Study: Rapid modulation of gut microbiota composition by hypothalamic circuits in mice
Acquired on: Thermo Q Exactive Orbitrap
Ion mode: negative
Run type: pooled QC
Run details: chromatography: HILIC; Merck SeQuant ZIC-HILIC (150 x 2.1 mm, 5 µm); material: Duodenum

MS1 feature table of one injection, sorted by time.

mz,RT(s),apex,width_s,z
88.989,1295,4.6e4,38,-
187.110,1299,5.2e4,103,-
118.905,1299,3.8e4,148,-
206.922,1299,2.7e4,29,-
91.028,1302,4.7e5,38,-
68.996,1302,2.5e5,26,-
94.012,1302,5.1e4,16,-
190.019,1302,4.9e4,276,-
82.947,1302,4.4e4,84,-
132.031,1302,3.5e4,71,-
292.897,1302,3.3e4,32,-
177.907,1305,4.8e4,64,-
123.063,1308,4.3e4,68,-
216.885,1308,4.1e4,74,-
317.831,1308,3.1e4,51,-
91.027,1311,3.4e5,16,-
126.021,1311,4.2e4,71,-
333.938,1311,3.4e4,55,-
145.863,1311,3.3e4,22,-
90.981,1315,4.4e5,26,-
112.042,1315,5.0e4,96,-
374.880,1315,3.3e4,54,-
316.948,1315,3.3e4,32,-
209.920,1318,4.1e4,67,-
181.038,1321,5.4e4,42,-
192.067,1321,4.9e4,74,-
188.859,1321,4.6e4,22,-
195.907,1321,3.6e4,16,-
214.954,1321,3.1e4,19,-
137.047,1324,4.5e4,276,-
343.894,1324,3.9e4,26,-
74.025,1324,3.3e4,32,-
197.068,1324,3.1e4,26,-
289.068,1327,3.6e4,26,-
185.846,1327,3.1e4,35,-
92.929,1331,7.6e4,122,-
112.989,1331,4.7e4,19,-
144.925,1331,4.3e4,22,-
61.990,1331,2.9e4,38,-
136.911,1331,2.7e4,39,-
228.999,1334,1.4e5,19,-
195.812,1334,1.3e5,19,-
187.099,1334,5.4e4,32,-
159.079,1334,4.1e4,38,-
159.966,1337,5.7e4,26,-
175.970,1337,3.3e4,26,-
91.028,1340,4.6e5,67,-
90.982,1340,3.4e5,16,-
182.997,1340,9.0e4,51,-
135.922,1340,5.7e4,177,-
115.016,1340,4.4e4,38,-
228.904,1340,3.7e4,26,-
172.959,1343,5.5e4,177,-
123.063,1343,4.9e4,19,-
164.958,1343,3.8e4,80,-
189.871,1343,3.7e4,51,-
147.031,1343,2.8e4,55,-
243.010,1347,4.4e4,38,-
172.831,1350,1.0e5,45,-
229.006,1350,6.6e4,32,-
187.853,1350,5.9e4,80,-
90.981,1353,4.3e5,38,-
195.856,1353,9.3e4,39,-
197.853,1353,9.1e4,54,-
91.021,1353,6.4e4,64,-
182.897,1353,3.0e4,22,-
332.895,1356,4.7e4,68,-
174.830,1356,4.1e4,26,-
197.809,1360,2.3e5,13,-
195.812,1360,1.9e5,16,-
199.806,1360,1.0e5,64,-
125.026,1360,8.1e4,74,-
177.906,1360,4.0e4,61,-
132.031,1360,3.4e4,29,-
159.067,1360,3.0e4,35,-
170.834,1363,2.1e5,45,-
94.012,1363,5.9e4,64,-
113.001,1363,5.8e4,186,-
194.083,1363,5.1e4,61,-
142.983,1363,4.2e4,42,-
69.009,1363,3.7e4,61,-
90.981,1366,4.3e5,16,-
68.996,1366,3.2e5,32,-
168.837,1366,1.1e5,45,-
423.275,1366,4.4e4,38,-
199.850,1366,4.2e4,29,-
248.887,1366,3.8e4,58,-
265.877,1366,3.2e4,35,-
174.003,1369,3.1e5,138,-
229.006,1369,7.0e4,51,-
188.950,1369,6.7e4,42,-
194.104,1369,5.7e4,228,-
88.989,1369,5.2e4,64,-
150.999,1369,5.0e4,93,-
130.993,1369,4.7e4,145,-
241.990,1369,4.4e4,70,-
125.037,1369,3.8e4,80,-
62.985,1369,3.4e4,32,-
347.861,1369,3.1e4,45,-
228.999,1372,1.5e5,45,-
255.922,1376,4.7e4,38,-
272.912,1376,4.6e4,29,-
296.981,1376,4.3e4,38,-
147.971,1376,2.8e4,22,-
239.078,1376,2.6e4,26,-
91.015,1379,1.5e5,26,-
159.966,1379,3.8e4,38,-
102.021,1382,2.5e5,32,-
185.058,1382,2.7e4,19,-
94.926,1385,5.8e4,32,-
98.025,1385,3.8e4,23,-
264.880,1385,2.7e4,32,-
90.986,1388,8.9e4,145,-
213.912,1388,5.7e4,270,-
299.919,1388,3.7e4,35,-
158.083,1392,1.1e5,42,-
248.960,1392,9.4e4,254,-
115.005,1392,5.7e4,106,-
187.935,1392,4.5e4,74,-
143.036,1392,3.3e4,26,-
116.037,1395,2.0e5,51,-
197.809,1395,1.7e5,26,-
199.806,1395,1.2e5,19,-
313.238,1395,1.0e5,32,-
195.052,1395,7.0e4,23,-
187.099,1395,6.0e4,38,-
187.874,1395,6.0e4,38,-
187.109,1395,5.7e4,32,-
159.079,1395,5.1e4,26,-
119.036,1395,5.1e4,45,-
238.932,1395,4.8e4,148,-
159.067,1395,4.5e4,58,-
221.903,1395,4.5e4,64,-
185.094,1395,4.4e4,64,-
192.067,1395,4.3e4,61,-
197.068,1395,4.2e4,68,-
205.840,1395,3.4e4,26,-
256.822,1395,3.2e4,39,-
172.942,1395,2.6e4,32,-
225.000,1398,7.6e4,180,-
214.954,1398,7.6e4,32,-
265.951,1398,7.4e4,64,-
147.031,1398,5.8e4,19,-
192.960,1398,5.4e4,42,-
114.991,1398,4.8e4,51,-
453.286,1398,4.4e4,116,-
333.938,1398,4.0e4,52,-
181.918,1398,3.7e4,26,-
84.944,1398,3.4e4,29,-
316.948,1398,2.6e4,13,-
130.089,1401,1.8e5,19,-
195.812,1401,1.4e5,42,-
401.899,1401,5.2e4,55,-
165.838,1401,3.3e4,36,-
68.996,1404,2.5e5,35,-
289.068,1404,4.2e4,39,-
146.973,1408,7.1e4,350,-
137.026,1408,5.9e4,80,-
62.985,1408,3.7e4,55,-
178.921,1408,3.4e4,36,-
182.997,1411,1.0e5,45,-
179.904,1411,4.5e4,36,-
173.966,1411,3.6e4,23,-
91.027,1414,4.8e5,36,-
142.052,1414,1.3e5,55,-
181.038,1414,3.5e4,113,-
68.996,1417,2.9e5,32,-
171.079,1417,3.3e4,36,-
92.035,1421,7.7e4,280,-
317.830,1421,4.7e4,23,-
90.912,1421,4.3e4,29,-
195.856,1421,4.3e4,52,-
90.981,1424,4.3e5,22,-
136.896,1427,4.1e4,106,-
69.009,1427,3.5e4,55,-
226.910,1430,1.8e5,71,-
146.925,1430,1.0e5,71,-
211.914,1430,9.7e4,107,-
270.935,1430,5.0e4,39,-
345.894,1430,2.6e4,29,-
244.897,1433,4.9e4,74,-
119.036,1433,4.1e4,19,-
159.987,1433,3.8e4,29,-
192.930,1437,3.5e5,58,-
194.925,1437,1.5e5,48,-
209.920,1437,1.2e5,48,-
228.905,1437,1.0e5,32,-
260.916,1437,9.0e4,48,-
179.057,1437,6.8e4,64,-
246.895,1437,5.6e4,45,-
277.906,1437,5.1e4,68,-
148.920,1437,4.5e4,81,-
163.915,1437,4.4e4,42,-
210.932,1437,3.0e4,22,-
164.958,1437,3.0e4,61,-
197.907,1440,3.6e4,61,-
129.057,1443,2.4e5,927,-
113.026,1443,5.5e4,142,-
91.027,1446,4.0e5,52,-
137.047,1446,5.0e4,64,-
